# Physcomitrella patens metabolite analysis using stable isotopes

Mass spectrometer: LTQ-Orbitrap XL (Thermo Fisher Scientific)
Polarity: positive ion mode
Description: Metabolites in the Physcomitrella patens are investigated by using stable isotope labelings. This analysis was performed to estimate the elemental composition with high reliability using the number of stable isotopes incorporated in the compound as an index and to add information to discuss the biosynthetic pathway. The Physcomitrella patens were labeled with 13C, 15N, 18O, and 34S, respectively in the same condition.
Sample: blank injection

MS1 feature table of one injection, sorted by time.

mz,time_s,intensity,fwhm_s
358.259,2176,6.4e3,232
184.933,2176,5.6e3,88
195.091,2176,5.6e3,60
223.070,2176,5.2e3,23
392.108,2176,4.1e3,100
447.117,2176,3.5e3,78
344.279,2176,3.3e3,17
327.271,2178,1.3e4,108
347.315,2178,4.7e3,60
143.106,2178,3.4e3,95
427.273,2181,4.9e3,35
489.257,2181,3.7e3,95
1127.979,2181,3.6e3,113
427.378,2181,3.6e3,90
530.332,2181,3.6e3,90
224.185,2181,3.5e3,98
434.311,2184,7.9e3,642
172.977,2184,5.8e3,95
358.249,2184,4.6e3,91
269.211,2184,3.8e3,95
393.377,2189,4.4e3,63
314.269,2189,4.4e3,221
556.333,2189,4.2e3,158
650.411,2189,4.2e3,33
458.311,2189,3.9e3,108
324.265,2191,1.9e4,13
255.159,2191,1.7e4,13
272.186,2191,7.1e3,10
511.184,2191,4.1e3,63
568.333,2191,4.0e3,43
452.286,2191,3.4e3,33
279.207,2194,1.7e4,13
378.358,2194,4.7e3,262
286.238,2194,4.6e3,45
382.244,2194,4.2e3,58
584.215,2194,4.2e3,23
578.249,2194,3.3e3,15
253.220,2194,3.2e3,18
336.004,2194,3.2e3,23
304.176,2194,3.2e3,26
